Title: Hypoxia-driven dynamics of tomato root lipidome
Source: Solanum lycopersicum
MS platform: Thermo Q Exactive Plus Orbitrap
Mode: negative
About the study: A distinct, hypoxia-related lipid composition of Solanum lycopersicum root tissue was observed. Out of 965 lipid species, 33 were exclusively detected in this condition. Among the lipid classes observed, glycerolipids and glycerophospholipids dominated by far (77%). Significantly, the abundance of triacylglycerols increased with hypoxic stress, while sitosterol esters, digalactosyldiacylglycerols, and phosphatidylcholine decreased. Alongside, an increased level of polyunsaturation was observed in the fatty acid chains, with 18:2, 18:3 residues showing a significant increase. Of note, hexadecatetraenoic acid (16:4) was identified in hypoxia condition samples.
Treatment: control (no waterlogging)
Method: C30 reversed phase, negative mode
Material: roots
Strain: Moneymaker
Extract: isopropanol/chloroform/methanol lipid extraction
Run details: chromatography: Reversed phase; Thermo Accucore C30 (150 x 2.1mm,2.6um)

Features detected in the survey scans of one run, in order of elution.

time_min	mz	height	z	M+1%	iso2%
1.04	227.1285	4.9e5	-	-	-
1.04	241.1444	4.8e5	-	-	-
1.04	255.1238	4.5e5	-	-	-
1.04	169.0861	4.4e5	-	-	-
1.04	229.1442	4.1e5	-	-	-
1.04	307.1552	4.0e5	-	-	-
1.04	235.1701	3.2e5	-	-	-
1.04	287.1502	3.2e5	-	-	-
1.04	325.2021	3.0e5	-	-	-
1.04	157.0860	2.7e5	-	-	-
1.04	168.0293	2.5e5	-	-	-
1.04	183.1019	2.3e5	-	-	-
1.04	315.1815	2.1e5	-	-	-
1.04	297.1708	2.1e5	-	-	-
1.04	181.0862	1.9e5	-	-	-
1.04	135.0439	1.5e5	-	-	-
1.04	327.1816	1.4e5	-	-	-
1.04	245.1394	1.4e5	-	-	-
1.04	311.1866	1.3e5	-	-	-
1.04	217.1442	1.3e5	-	-	-
1.04	346.0762	1.1e5	-	-	-
1.04	311.1503	1.1e5	-	-	-
1.04	353.1610	1.1e5	-	-	-
1.04	115.0387	1.0e5	-	-	-
1.04	493.2292	8.8e4	-	-	-
1.04	331.1221	8.6e4	-	-	-
1.04	121.0706	7.9e4	-	-	-
1.04	323.1503	7.7e4	-	-	-
1.04	273.0444	6.5e4	-	-	-
1.06	251.0173	5.1e5	-	-	-
1.06	303.1452	2.6e5	-	-	-
1.06	152.0342	2.3e5	-	-	-
1.06	115.0751	1.5e5	-	-	-
1.06	235.9416	1.5e5	-	-	-
1.06	317.1604	1.5e5	-	-	-
1.06	639.3754	1.4e5	1	37	-
1.06	271.0282	1.1e5	-	-	-
1.06	259.1916	8.1e4	-	-	-
1.06	431.2075	7.0e4	-	-	-
1.09	199.1333	2.5e5	-	-	-
1.09	185.1175	2.1e5	-	-	-
1.09	166.0500	1.3e5	-	-	-
1.12	193.0863	4.7e5	-	-	-
1.12	295.1551	3.4e5	-	-	-
1.12	243.1601	3.4e5	-	-	-
1.12	421.2082	2.8e5	-	-	-
1.12	299.1501	2.7e5	-	-	-
1.12	211.1335	1.7e5	-	-	-
1.12	398.0674	7.8e4	-	-	-
1.14	329.1525	5.9e5	1	14	32
1.14	571.2550	5.8e5	1	32	-
1.14	141.0909	4.9e5	-	-	-
1.14	223.1336	4.5e5	-	-	-
1.14	393.1017	4.2e5	-	-	-
1.14	392.0937	3.8e5	-	-	-
1.14	457.2234	3.5e5	-	-	-
1.14	435.2234	3.5e5	-	-	-
1.14	255.1602	3.3e5	-	-	-
1.14	257.1756	3.3e5	-	-	-
1.14	325.1659	2.9e5	-	-	-
1.14	331.1764	2.6e5	-	-	-
1.14	313.2386	2.5e5	-	-	-
1.14	349.1094	2.4e5	-	-	-
1.14	207.1385	2.2e5	-	-	-
1.14	343.2127	2.0e5	-	-	-
1.14	209.1540	1.8e5	-	-	-
1.14	231.1599	1.7e5	-	-	-
1.14	329.1972	1.7e5	-	-	-
1.14	318.1920	1.7e5	-	-	-
1.14	281.1756	1.7e5	-	-	-
1.14	279.1612	1.7e5	-	-	-
1.14	360.2758	1.7e5	-	-	-
1.14	296.1504	1.6e5	-	-	-
1.14	285.2072	1.4e5	-	-	-
1.14	552.0763	1.3e5	-	-	-
1.14	287.2229	1.3e5	-	-	-
1.14	307.1917	1.3e5	-	-	-
1.14	269.1759	1.3e5	-	-	-
1.14	213.1491	1.2e5	-	-	-
1.14	245.1758	1.2e5	-	-	-
1.14	283.1916	1.2e5	-	-	-
1.14	287.1864	9.9e4	-	-	-
1.14	295.1914	9.2e4	-	-	-
1.14	313.2022	8.4e4	-	-	-
1.14	315.2176	7.9e4	-	-	-
1.14	242.1475	7.9e4	-	-	-
1.17	333.1356	4.3e5	-	-	-
1.17	194.0815	4.0e5	-	-	-
1.17	201.1489	3.9e5	-	-	-
1.17	193.8149	3.6e5	-	-	-
1.17	414.0761	3.3e5	-	-	-
1.17	271.1914	2.7e5	-	-	-
1.17	413.0786	2.6e5	-	-	-
1.17	428.0699	2.2e5	-	-	-
1.17	329.1611	2.1e5	-	-	-
1.17	341.1608	1.7e5	-	-	-
1.17	215.1648	1.6e5	-	-	-
1.17	171.8597	1.6e5	-	-	-
1.17	195.1384	1.4e5	-	-	-
1.17	355.2128	1.4e5	-	-	-
1.17	415.0744	1.2e5	-	-	-
1.17	357.2284	1.2e5	-	-	-
1.17	249.1494	1.1e5	-	-	-
1.17	234.8195	9.2e4	-	-	-
1.17	164.8351	8.2e4	-	-	-
1.17	209.1178	7.6e4	-	-	-
1.17	229.1805	7.1e4	-	-	-
1.17	225.1492	6.8e4	-	-	-
1.20	257.8191	5.9e5	-	-	-
1.20	255.8222	5.8e5	-	-	-
1.20	122.8969	5.1e5	-	-	-
1.20	225.1129	4.9e5	-	-	-
1.20	301.1657	4.9e5	-	-	-
1.20	100.9245	4.4e5	-	-	-
1.20	153.8675	3.6e5	-	-	-
1.20	454.0176	3.4e5	-	-	-
1.20	456.0144	3.1e5	-	-	-
1.20	162.8380	2.6e5	-	-	-
1.20	160.8408	2.5e5	-	-	-
1.20	155.8645	2.5e5	-	-	-
1.20	169.8625	2.3e5	-	-	-
1.20	239.0671	2.1e5	-	-	-
1.20	132.8990	2.0e5	-	-	-
1.20	418.0407	1.7e5	-	-	-
1.20	237.1494	1.7e5	-	-	-
1.20	288.0309	1.6e5	-	-	-
1.20	277.8747	1.6e5	-	-	-
1.20	243.0328	1.4e5	-	-	-
1.20	172.8293	1.4e5	-	-	-
1.20	278.0255	1.1e5	-	-	-
1.20	381.1533	9.0e4	-	-	-
1.20	112.9462	8.2e4	-	-	-
1.20	118.8612	8.0e4	-	-	-
1.20	157.8618	7.6e4	-	-	-
1.23	135.8935	4.0e5	-	-	-
1.23	440.1927	3.8e5	1	24	-
1.23	508.1800	3.4e5	-	-	-
1.23	314.7661	2.7e5	-	-	-
1.23	303.9728	2.3e5	-	-	-
1.23	167.8330	2.2e5	-	-	-
1.23	394.1869	2.0e5	-	-	-
1.23	209.8333	1.9e5	-	-	-
1.23	168.8353	1.7e5	-	-	-
1.23	169.8332	1.6e5	-	-	-
1.23	430.1639	1.2e5	-	-	-
1.23	554.1702	1.2e5	-	-	-
1.23	563.3186	1.0e5	-	-	-
1.23	190.8586	9.6e4	-	-	-
1.23	135.9012	9.4e4	-	-	-
1.23	112.9802	7.7e4	-	-	-
1.23	192.8558	7.4e4	-	-	-
1.25	179.8915	5.3e5	-	-	-
1.25	163.8964	3.7e5	-	-	-
1.25	293.8698	3.2e5	1	24	36
1.25	312.7690	2.9e5	-	-	-
1.25	170.8323	2.6e5	-	-	-
1.25	215.8680	2.0e5	-	-	-
1.25	181.8885	1.4e5	-	-	-
1.25	217.8651	1.4e5	-	-	-
1.25	329.8461	1.3e5	-	-	-
1.25	165.8935	1.2e5	-	-	-
1.25	173.8682	8.4e4	-	-	-
1.28	146.9376	8.5e4	-	-	-
1.28	292.0176	7.4e4	-	-	-
1.30	144.8658	1.0e5	-	-	-
1.30	115.8791	1.0e5	-	-	-
1.33	118.9228	6.0e5	-	-	-
1.33	131.9144	4.3e5	-	-	-
1.36	421.2268	5.3e5	1	21	-
1.36	130.9277	2.4e5	-	-	-
1.36	351.0485	7.3e4	-	-	-
1.38	258.0570	1.5e5	-	-	-
1.38	301.9040	1.3e5	-	-	-
1.38	315.2540	1.3e5	-	-	-
1.38	287.9036	1.1e5	-	-	-
1.38	115.9150	1.0e5	-	-	-
1.38	416.0238	1.0e5	-	-	-
1.38	413.0786	9.6e4	-	-	-
1.38	241.9134	9.4e4	-	-	-
1.38	286.0515	9.3e4	-	-	-
1.38	115.9158	8.5e4	-	-	-
1.38	370.0339	6.6e4	-	-	-
1.41	265.1362	1.3e5	-	-	-
1.44	350.0464	3.4e5	-	-	-
1.44	365.0731	1.8e5	-	-	-
1.44	531.3029	1.3e5	1	37	-
1.44	144.9795	1.1e5	-	-	-
1.44	410.0710	7.4e4	-	-	-
1.46	305.0487	1.4e5	-	-	-
1.46	144.8671	8.5e4	-	-	-
1.49	257.0486	5.6e5	1	7	-
1.49	160.9344	1.2e5	-	-	-
1.49	115.8798	1.1e5	-	-	-
1.52	117.9177	5.0e5	-	-	-
1.52	235.9258	2.2e5	-	-	-
1.52	397.2264	1.1e5	1	18	-
1.52	277.1446	7.5e4	-	-	-
1.54	100.9245	6.0e5	-	-	-
1.54	134.9206	2.1e5	-	-	-
1.54	115.9592	1.3e5	-	-	-
1.57	316.0620	2.9e5	1	15	-
1.57	305.8966	8.1e4	-	-	-
1.57	116.9682	6.7e4	-	-	-
1.59	131.9144	5.8e5	-	-	-
1.59	121.0281	3.8e5	-	-	-
1.59	562.3150	3.2e5	-	-	-
1.59	101.9227	2.0e5	-	-	-
1.59	144.9162	1.5e5	-	-	-
1.59	144.9271	1.3e5	-	-	-
1.59	393.1046	1.3e5	-	-	-
1.59	295.2279	9.1e4	-	-	-
1.59	249.1495	8.7e4	-	-	-
1.59	442.1077	8.1e4	-	-	-
1.59	274.8958	7.2e4	-	-	-
1.59	441.1103	7.0e4	-	-	-
1.59	116.9672	6.7e4	-	-	-
1.62	144.9777	1.2e5	-	-	-
1.65	114.9327	5.3e5	-	-	-
1.65	226.9781	1.0e5	-	-	-
1.67	115.8787	1.6e5	-	-	-
1.67	144.8655	1.3e5	-	-	-
1.67	146.9376	1.0e5	-	-	-
1.68	146.9207	5.0e5	-	-	-
1.68	130.9277	3.6e5	-	-	-
1.68	309.1743	2.5e5	-	-	-
1.68	118.9314	1.0e5	-	-	-
1.68	351.0906	9.3e4	1	19	-
1.68	128.9272	9.1e4	-	-	-
1.71	474.2627	4.1e5	1	24	-
1.71	291.1605	1.5e5	1	18	-
1.71	393.2495	7.1e4	-	-	-
1.71	297.1709	6.5e4	-	-	-
1.73	101.9323	5.9e5	-	-	-
1.73	233.1544	4.5e5	1	16	-
1.73	160.9173	2.9e5	-	-	-
1.73	271.0645	2.2e5	1	17	-
1.73	147.9200	2.0e5	-	-	-
1.73	102.9305	1.6e5	-	-	-
1.73	116.9314	7.5e4	-	-	-
1.80	221.1543	2.7e5	1	14	-
1.80	117.9238	2.1e5	-	-	-
1.80	134.9206	1.9e5	-	-	-
1.80	115.9150	1.7e5	-	-	-
1.80	144.9166	1.5e5	-	-	-
1.80	115.9227	1.2e5	-	-	-
1.80	113.0237	8.3e4	-	-	-
1.80	112.9803	8.1e4	-	-	-
1.80	380.0934	6.6e4	-	-	-
1.82	191.9188	1.0e5	-	-	-
1.85	353.2005	1.8e5	-	-	-
1.87	101.9400	4.6e5	-	-	-
1.87	421.2268	4.1e5	1	27	-
1.87	190.9204	3.2e5	-	-	-
1.87	374.3277	1.4e5	1	23	-
1.89	144.8669	1.2e5	-	-	-
1.90	146.9265	2.6e5	-	-	-
1.90	187.9259	1.6e5	-	-	-
1.90	115.8795	1.4e5	-	-	-
1.92	134.8934	5.5e5	-	-	-
1.92	146.9302	1.4e5	-	-	-
1.94	129.9351	7.7e4	-	-	-
2.01	305.2157	3.5e5	1	21	5
2.01	304.8985	2.8e5	-	-	-
2.01	174.9254	1.3e5	1	16	-
2.01	287.9036	1.2e5	-	-	-
2.01	197.8559	9.1e4	-	-	-
2.01	296.1783	8.8e4	-	-	-
2.03	417.8758	2.7e5	1	46	-
2.03	121.0281	2.7e5	-	-	-
2.03	293.8698	1.4e5	-	-	-
2.03	215.8454	1.1e5	-	-	-
2.03	293.1965	7.3e4	-	-	-
2.06	526.3150	2.0e5	1	26	-
2.06	115.8785	1.1e5	-	-	-
2.06	165.8934	9.5e4	-	-	-
2.06	277.8747	7.7e4	-	-	-
2.08	130.9277	2.7e5	-	-	-
2.08	337.2057	1.0e5	1	19	-
2.08	228.8534	6.8e4	-	-	-
2.10	100.9245	5.6e5	-	-	-
2.10	250.1448	2.1e5	-	-	-
2.10	206.9721	1.0e5	-	-	-
2.13	438.2627	2.0e5	-	-	-
2.15	115.9602	1.3e5	-	-	-
2.15	115.9159	1.0e5	-	-	-
2.15	478.2841	8.3e4	-	-	-
2.18	163.8963	2.1e5	-	-	-
2.20	134.8934	5.9e5	-	-	-
2.21	571.2890	2.8e5	1	26	8
2.21	130.9277	2.5e5	-	-	-
2.21	144.9792	1.1e5	-	-	-
2.21	148.9379	1.0e5	-	-	-
2.23	131.9144	4.4e5	-	-	-
2.24	190.9275	3.5e5	-	-	-
2.28	100.9245	5.3e5	-	-	-
2.28	144.9165	1.4e5	-	-	-
2.28	115.9151	1.4e5	-	-	-
2.28	115.8797	1.1e5	-	-	-
2.30	257.9085	5.8e5	-	-	-
2.30	213.9181	2.3e5	1	8	-
2.30	258.9084	6.9e4	-	-	-
2.33	383.1866	2.0e5	1	27	-
2.33	148.9177	1.9e5	-	-	-
2.34	269.2123	9.9e4	1	15	-
2.34	116.9229	6.9e4	-	-	-
2.39	374.3276	1.5e5	1	27	-
2.39	115.9602	1.2e5	-	-	-
2.40	146.9222	2.4e5	-	-	-
2.42	119.9306	7.5e4	-	-	-
2.44	117.9177	5.1e5	-	-	-
2.44	319.2313	1.5e5	1	23	-
2.44	144.9165	1.2e5	-	-	-
2.44	144.8666	1.1e5	-	-	-
2.48	144.9792	9.5e4	-	-	-
2.48	113.0231	7.1e4	-	-	-
2.52	339.1999	3.1e5	1	23	6
2.52	483.2729	1.4e5	1	27	-
2.52	821.4180	1.1e5	1	48	-
2.52	433.2360	6.6e4	-	-	-
2.53	115.8787	1.1e5	-	-	-
2.55	100.9245	5.2e5	-	-	-
2.55	115.9152	1.1e5	-	-	-
2.56	337.2056	1.0e5	-	-	-
2.58	117.9177	5.1e5	-	-	-
2.58	171.9460	1.0e5	-	-	-
2.59	100.9245	5.1e5	-	-	-
2.59	130.9277	2.8e5	-	-	-
2.59	344.0933	2.6e5	-	-	-
2.59	115.9153	1.1e5	-	-	-
2.59	115.9592	1.0e5	1	14	-
2.59	299.0956	9.7e4	-	-	-
2.59	116.9237	8.2e4	-	-	-
2.61	144.9780	1.0e5	-	-	-
2.61	113.0230	7.4e4	-	-	-
2.62	345.0954	6.7e4	-	-	-
2.65	131.9143	3.9e5	-	-	-
2.66	585.3046	1.5e5	-	-	-
2.66	115.9604	9.3e4	-	-	-
2.66	144.9798	8.0e4	-	-	-
2.69	131.9144	4.0e5	-	-	-
2.70	144.9168	1.2e5	-	-	-
2.71	115.8795	1.0e5	-	-	-
2.74	541.3341	5.5e5	1	20	4
2.74	241.9134	1.6e5	-	-	-
2.74	566.3463	1.1e5	-	-	-
2.77	115.9155	1.2e5	-	-	-
2.77	115.9158	9.3e4	-	-	-
2.77	118.9313	7.8e4	-	-	-
2.80	115.8799	9.7e4	-	-	-
2.81	115.9150	1.1e5	-	-	-
2.81	117.0179	6.8e4	-	-	-
2.82	151.9878	8.9e4	-	-	-
2.83	131.9144	4.4e5	-	-	-
2.83	114.9327	4.4e5	-	-	-
2.83	115.8786	1.2e5	-	-	-
2.83	381.2317	8.2e4	-	-	-
2.83	112.9452	6.6e4	-	-	-
2.84	115.9603	1.1e5	-	-	-
2.87	119.9230	1.1e5	-	-	-
2.87	143.9357	7.7e4	-	-	-
2.89	148.9379	8.5e4	-	-	-
2.90	144.8657	1.1e5	-	-	-
2.90	144.9798	8.2e4	-	-	-
2.93	131.9144	4.4e5	-	-	-
2.93	572.3841	1.1e5	-	-	-
2.94	144.9168	1.3e5	-	-	-
2.94	112.9802	7.2e4	-	-	-
2.96	144.9781	1.0e5	-	-	-
2.96	115.9593	1.0e5	1	13	-
2.96	113.0231	7.9e4	-	-	-
2.97	497.2886	8.0e4	1	36	-
2.98	194.9291	1.2e5	-	-	-
2.98	144.8672	8.3e4	-	-	-
3.02	131.9144	4.4e5	-	-	-
3.02	116.9237	6.7e4	-	-	-
3.03	100.9245	4.9e5	-	-	-
3.03	115.9152	1.1e5	-	-	-
3.03	144.8653	1.0e5	-	-	-
3.03	115.8786	1.0e5	-	-	-
3.05	484.3316	2.2e5	-	-	-
3.05	478.2939	7.5e4	1	25	-
3.13	295.2279	5.6e5	1	19	-
3.13	100.9245	4.2e5	-	-	-
3.13	821.4181	1.4e5	1	45	-
3.16	219.0689	9.8e4	1	20	-
3.16	193.9308	7.1e4	-	-	-
3.18	524.2995	9.5e4	-	-	-
3.18	144.9798	7.6e4	-	-	-
3.20	342.8550	2.8e5	-	-	-
3.20	196.9211	1.4e5	-	-	-
3.20	386.1975	9.4e4	1	32	-
3.20	343.8524	8.8e4	-	-	-
3.20	580.3620	8.7e4	1	50	-
3.20	261.9142	7.8e4	-	-	-
3.20	409.2361	7.6e4	-	-	-
3.22	341.8573	2.4e5	-	-	-
3.22	219.1861	1.4e5	-	-	-
3.22	219.2790	1.2e5	1	19	-
3.22	340.8596	1.1e5	-	-	-
3.24	630.3778	7.2e4	1	42	-
